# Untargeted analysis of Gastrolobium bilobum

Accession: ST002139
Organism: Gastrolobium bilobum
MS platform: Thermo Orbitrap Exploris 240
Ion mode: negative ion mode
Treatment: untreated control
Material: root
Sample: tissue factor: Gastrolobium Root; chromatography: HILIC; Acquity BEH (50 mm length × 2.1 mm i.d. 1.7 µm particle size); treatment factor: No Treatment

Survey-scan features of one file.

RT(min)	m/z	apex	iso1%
0.16	103.0037	4.9e4	-
0.16	547.3144	4.5e4	-
0.16	128.9286	4.4e4	-
0.16	186.9342	4.3e4	-
0.16	299.9192	4.1e5	15
0.16	495.3692	1.8e5	-
0.16	148.0545	1.1e5	-
0.16	148.0502	7.6e4	-
0.16	191.0197	7.5e4	-
0.16	540.2719	6.7e4	-
0.16	157.9314	6.3e4	-
0.16	118.9242	5.9e4	-
0.16	417.2719	5.4e4	-
0.16	290.1401	5.1e4	-
0.16	509.2991	4.9e4	-
0.17	583.3861	5.7e5	45
0.17	117.0193	3.2e5	-
0.17	412.1922	2.7e5	26
0.17	98.9392	1.3e5	-
0.17	399.3230	1.3e5	-
0.17	635.4794	1.2e5	-
0.17	277.1447	1.1e5	-
0.17	346.1773	1.1e5	-
0.17	537.2943	1.1e5	-
0.17	63.0440	9.8e4	-
0.17	556.4584	9.3e4	-
0.17	338.1612	9.3e4	-
0.17	219.9501	8.5e4	-
0.17	564.3437	8.3e4	-
0.17	384.1636	8.0e4	-
0.17	194.9243	8.0e4	-
0.17	263.1653	7.4e4	-
0.17	227.0544	7.0e4	-
0.17	285.0651	5.5e4	-
0.17	158.9756	5.4e4	-
0.17	187.0612	5.2e4	-
0.17	309.1533	5.0e4	-
0.17	315.8931	4.9e4	-
0.17	148.9188	4.8e4	-
0.17	72.9931	4.7e4	-
0.17	382.3326	4.5e5	-
0.17	128.9596	3.0e5	-
0.17	383.1904	2.5e5	28
0.17	283.2643	2.2e5	-
0.17	195.1391	2.0e5	-
0.17	189.9316	2.0e5	-
0.17	395.2442	1.9e5	-
0.17	528.0878	1.9e5	-
0.17	580.3394	1.9e5	41
0.17	216.0877	1.7e5	-
0.17	277.1845	1.7e5	-
0.17	373.2752	1.7e5	-
0.17	530.0857	1.6e5	-
0.17	372.3040	1.5e5	-
0.17	63.9926	1.4e5	-
0.17	82.9719	1.4e5	-
0.17	265.1479	1.4e5	-
0.17	346.1197	1.2e5	-
0.17	115.9207	1.1e5	-
0.17	269.1311	1.0e5	-
0.17	651.4738	9.6e4	-
0.17	305.2157	9.5e4	-
0.17	78.9189	9.3e4	-
0.17	328.0764	8.4e4	-
0.17	102.9319	8.1e4	-
0.17	88.0040	8.1e4	-
0.17	146.9229	8.0e4	-
0.17	353.2012	7.3e4	-
0.17	511.3281	6.9e4	-
0.17	184.9844	6.9e4	-
0.17	135.0122	6.3e4	-
0.17	425.3059	6.2e4	-
0.17	293.0667	5.8e4	-
0.17	129.0194	5.1e4	-
0.17	635.3668	4.8e4	-
0.17	191.0561	4.8e4	-
0.17	420.2507	4.7e4	-
0.17	319.2316	4.7e4	-
0.17	561.2936	4.3e4	-
0.17	536.9870	5.4e5	25
0.17	223.1340	5.3e5	15
0.17	80.9748	3.9e5	-
0.17	325.1843	3.8e5	19
0.17	297.1531	2.9e5	20
0.17	534.9894	2.2e5	-
0.17	440.2237	1.9e5	-
0.17	410.2912	1.8e5	-
0.17	596.3340	1.7e5	-
0.17	477.2541	1.6e5	-
0.17	60.7801	1.4e5	-
0.17	379.1951	1.4e5	-
0.17	503.0662	1.4e5	-
0.17	291.2002	1.2e5	-
0.17	80.9168	1.2e5	-
0.17	211.1339	1.0e5	-
0.17	339.1998	1.0e5	-
0.17	393.1967	9.2e4	-
0.17	501.0694	9.0e4	-
0.17	194.0823	8.9e4	-
0.17	117.9287	8.9e4	-
0.17	332.1043	8.6e4	-
0.17	437.2561	8.6e4	-
0.17	62.9854	7.9e4	-
0.17	364.2857	7.3e4	-
0.17	340.1671	6.6e4	-
0.17	225.1497	6.4e4	-
0.17	329.1186	5.9e4	-
0.17	251.0958	5.7e4	-
0.17	145.9310	5.5e4	-
0.17	115.0037	5.0e4	-
0.17	401.1577	5.0e4	-
0.17	543.3005	4.6e4	-
0.17	359.1714	4.5e4	-
0.17	189.0404	4.4e4	-
0.17	393.2778	4.4e5	23
0.17	355.1761	1.9e5	-
0.17	445.3292	1.3e5	-
0.17	685.2602	1.2e5	-
0.17	566.0044	1.1e5	-
0.17	400.2627	1.0e5	-
0.17	280.1555	9.2e4	-
0.17	317.2123	9.2e4	-
0.17	261.0981	8.2e4	-
0.17	271.0824	7.8e4	-
0.17	294.1347	7.6e4	-
0.17	419.2037	7.2e4	-
0.17	461.3236	7.1e4	-
0.17	409.2233	6.8e4	-
0.17	540.9831	6.7e4	-
0.17	280.1192	6.4e4	-
0.17	327.1634	6.1e4	-
0.17	466.3650	5.6e4	-
0.17	272.1867	4.6e4	-
0.18	395.2914	5.4e5	21
0.18	433.2840	5.3e5	25
0.18	398.3277	4.5e5	-
0.18	430.3175	3.1e5	-
0.18	457.2641	2.7e5	35
0.18	564.0061	2.3e5	-
0.18	298.1197	1.8e5	-
0.18	683.2619	1.4e5	-
0.18	386.2828	1.3e5	-
0.18	171.0663	1.2e5	-
0.18	165.0190	1.1e5	-
0.18	337.2135	9.2e4	-
0.18	396.3118	7.4e4	-
0.18	457.2254	7.1e4	-
0.18	166.0510	6.4e4	-
0.18	273.0982	5.7e4	-
0.18	239.0926	4.2e5	14
0.18	299.2593	4.2e5	-
0.18	259.9549	3.9e5	-
0.18	325.1660	2.7e5	-
0.18	353.1610	2.0e5	23
0.18	415.2830	1.7e5	-
0.18	458.2878	1.5e5	-
0.18	309.2072	1.5e5	-
0.18	562.0078	1.4e5	-
0.18	211.0976	1.4e5	-
0.18	241.1445	1.3e5	-
0.18	413.3026	1.3e5	35
0.18	441.2976	1.2e5	-
0.18	369.2756	9.2e4	-
0.18	446.2220	8.4e4	-
0.18	270.0344	8.2e4	-
0.18	317.1760	8.1e4	-
0.18	261.9508	8.1e4	-
0.18	275.1655	7.9e4	-
0.18	335.0512	6.7e4	-
0.18	168.0301	6.7e4	-
0.18	230.0281	6.5e4	-
0.18	376.2625	6.5e4	-
0.18	295.2280	6.1e4	-
0.18	400.2090	5.9e4	-
0.18	457.2925	5.9e4	-
0.18	462.3191	5.3e4	-
0.18	177.0918	5.3e4	-
0.18	323.2229	4.7e4	-
0.18	206.0824	4.6e4	-
0.18	444.9727	4.3e4	-
0.18	428.3018	3.9e5	-
0.18	384.2151	2.8e5	24
0.18	297.0770	2.7e5	-
0.18	427.2816	2.7e5	23
0.18	432.2717	2.3e5	-
0.18	418.2729	1.9e5	-
0.18	389.2698	1.8e5	-
0.18	152.0353	1.6e5	-
0.18	385.2960	1.4e5	-
0.18	387.2868	1.0e5	-
0.18	297.2436	9.7e4	-
0.18	459.2028	9.5e4	-
0.18	419.2768	9.5e4	-
0.18	188.9419	8.8e4	-
0.18	313.1655	8.6e4	-
0.18	439.3066	8.1e4	-
0.18	411.2868	7.8e4	-
0.18	297.1708	7.3e4	-
0.18	451.2741	6.0e4	-
0.18	297.0471	5.9e4	-
0.18	138.0197	5.6e5	-
0.18	200.9863	3.8e5	-
0.18	445.2921	3.7e5	24
0.18	404.2404	1.9e5	-
0.18	385.2347	1.8e5	-
0.18	395.1763	1.3e5	-
0.18	296.0319	1.1e5	-
0.18	220.0979	9.6e4	-
0.18	341.1607	8.5e4	-
0.18	307.1552	8.4e4	-
0.18	387.2508	8.3e4	-
0.18	251.1289	6.7e4	-
0.18	227.0924	4.7e4	-
0.18	98.9558	4.3e4	-
0.18	473.2828	4.4e5	49
0.18	501.2688	2.9e5	25
0.18	295.1552	2.3e5	-
0.18	233.9365	1.7e5	-
0.18	518.2591	1.1e5	-
0.18	271.2280	9.7e4	-
0.18	456.9864	9.5e4	-
0.18	283.1916	8.7e4	-
0.18	376.1879	7.9e4	-
0.18	144.9918	6.7e4	-
0.18	238.0721	6.6e4	-
0.18	171.8314	6.6e4	-
0.18	144.0455	5.9e4	-
0.18	182.0459	5.3e4	-
0.18	471.8979	5.2e4	-
0.19	430.2269	5.3e5	30
0.19	240.1607	3.6e5	-
0.19	403.2081	2.5e5	-
0.19	394.2195	1.6e5	-
0.19	405.2049	1.0e5	-
0.19	401.2660	9.4e4	-
0.19	401.2298	8.8e4	-
0.19	410.9817	8.8e4	-
0.19	325.1293	6.7e4	-
0.19	297.2074	6.7e4	-
0.19	137.0244	5.9e4	-
0.19	417.2610	5.7e4	-
0.19	163.0401	5.4e4	-
0.19	210.0771	5.3e4	-
0.19	257.1395	4.9e4	-
0.19	225.0770	4.3e4	-
0.19	418.2196	4.8e5	16
0.19	330.0619	3.4e5	15
0.19	121.0295	2.7e5	-
0.19	449.2793	2.6e5	26
0.19	154.9986	2.2e5	-
0.19	499.1713	1.7e5	-
0.19	432.3331	1.6e5	-
0.19	449.3239	1.5e5	-
0.19	167.8367	1.1e5	-
0.19	492.2931	1.1e5	35
0.19	303.0430	1.0e5	-
0.19	325.2023	9.3e4	-
0.19	169.0507	7.6e4	-
0.19	422.3039	7.4e4	-
0.19	247.1188	7.1e4	-
0.19	299.2229	6.8e4	-
0.19	307.0800	6.7e4	-
0.19	416.2040	6.4e4	-
0.19	391.2004	5.8e4	-
0.19	285.1168	5.8e4	-
0.19	349.8674	5.2e4	-
0.19	162.9783	4.5e4	-
0.19	241.1562	4.5e4	-
0.19	155.0714	4.4e4	-
0.19	357.2283	4.4e4	-
0.19	151.0401	5.6e5	-
0.19	433.3284	4.9e5	23
0.19	209.1547	4.3e5	-
0.19	320.1828	4.2e5	16
0.19	299.1500	3.7e5	24
0.19	274.1772	3.3e5	-
0.19	416.3383	3.0e5	-
0.19	200.1041	1.9e5	-
0.19	406.3094	1.8e5	-
0.19	310.1541	1.8e5	-
0.19	446.3125	1.4e5	-
0.19	420.2888	1.4e5	40
0.19	344.0412	1.4e5	-
0.19	316.1400	1.3e5	-
0.19	180.8997	1.1e5	-
0.19	312.1524	9.2e4	-
0.19	241.0389	8.5e4	-
0.19	289.1210	8.4e4	-
0.19	203.1037	8.0e4	-
0.19	399.0746	6.9e4	-
0.19	283.1553	6.8e4	-
0.19	229.1809	6.6e4	-
0.19	252.0425	5.3e4	-
0.19	259.1189	4.9e4	-
0.19	374.2186	4.9e4	-
0.19	162.9400	4.8e4	-
0.19	447.3075	5.2e5	29
0.19	219.0986	4.7e5	-
0.19	165.0557	3.5e5	-
0.19	99.0199	2.3e5	-
0.19	356.1713	1.8e5	-
0.19	427.2450	1.4e5	-
0.19	434.2149	1.1e5	-
0.19	321.1319	8.6e4	-
0.19	255.1602	8.5e4	-
0.19	287.0863	8.2e4	-
0.19	353.0700	7.5e4	-
0.19	227.0593	7.4e4	-
0.19	209.0698	6.8e4	-
0.19	407.1692	6.8e4	-
0.19	257.1032	6.7e4	-
0.19	287.0444	6.2e4	-
0.19	185.9474	4.3e4	-
0.19	192.8406	4.2e4	-
0.20	463.3027	2.1e5	36
0.20	466.1722	1.5e5	-
0.20	483.1621	1.3e5	-
0.20	169.8340	1.2e5	-
0.20	233.1031	7.4e4	-
0.20	176.0354	5.5e4	-
0.20	119.9470	4.5e4	-
0.20	453.2586	3.6e5	-
0.20	407.2532	1.3e5	-
0.20	285.1345	1.1e5	-
0.20	439.1907	1.0e5	-
0.20	458.2395	9.6e4	-
0.20	395.2442	8.8e4	-
0.20	485.1952	7.2e4	-
0.20	270.1711	6.3e4	-
0.20	262.1450	6.0e4	-
0.20	231.0511	4.4e4	-
0.20	313.2021	4.8e5	20
0.20	222.0772	3.0e5	10
0.20	382.1846	1.4e5	-
0.20	475.0710	1.3e5	-
0.20	303.1559	1.2e5	-
0.20	299.0926	1.2e5	-
0.20	304.1685	1.1e5	-
0.20	321.2106	1.0e5	-
0.20	195.0662	8.8e4	-
0.20	320.1462	7.9e4	-
0.20	475.1971	7.3e4	-
0.20	301.0719	5.8e4	-
0.20	456.1431	5.2e4	-
0.20	302.1972	4.9e4	-
0.20	331.1876	3.9e5	16
0.20	315.2542	3.8e5	23
0.20	183.0047	3.7e5	-
0.20	500.0919	2.1e5	42
0.20	227.1289	1.8e5	16
0.20	313.2384	1.5e5	31
0.20	255.0662	1.4e5	-
0.20	285.0769	1.3e5	-
0.20	378.2501	1.2e5	-
0.20	473.0736	1.0e5	-
0.20	307.1944	9.7e4	-
0.20	171.0299	5.3e4	-
0.20	259.1551	4.9e4	-
0.20	273.1706	4.8e4	-
0.21	211.0976	4.1e5	-
0.21	135.9710	3.4e5	-
0.21	216.0989	3.1e5	-
0.21	249.1497	2.0e5	-
0.21	51.0315	1.4e5	-
0.21	330.0921	9.4e4	-
0.21	285.2071	7.9e4	-
0.21	136.0404	7.8e4	-
0.21	573.2725	6.7e4	-
0.21	319.1877	4.4e4	-
0.21	279.0947	2.6e5	-
0.21	495.2567	1.7e5	33
0.21	225.1133	1.2e5	-
0.21	337.2054	9.9e4	-
0.21	239.0561	9.1e4	-
0.21	527.2676	9.0e4	-
0.21	270.0732	7.1e4	-
0.21	263.0520	1.6e5	-
0.21	279.1634	1.1e5	-
0.21	127.0401	1.1e5	-
0.21	207.0775	8.8e4	-
0.21	393.1969	8.2e4	-
0.21	263.0157	7.5e4	-
0.21	145.0619	4.9e4	-
0.21	305.1723	4.4e4	-
0.21	200.0564	3.7e5	12
0.21	299.1864	3.2e5	16
0.21	57.9757	2.8e5	-
0.21	254.1762	2.3e5	20
0.21	309.1741	2.1e5	-
0.21	155.8742	1.6e5	-
0.21	246.0619	1.3e5	-
0.21	129.9364	1.2e5	-
0.21	157.8720	1.1e5	-
0.21	332.0220	1.0e5	-
0.21	314.0493	8.8e4	-
0.21	263.1653	8.0e4	-
0.21	178.8804	7.4e4	-
0.21	181.0507	6.3e4	-
0.21	136.8917	6.3e4	-
0.21	323.1875	4.6e4	-
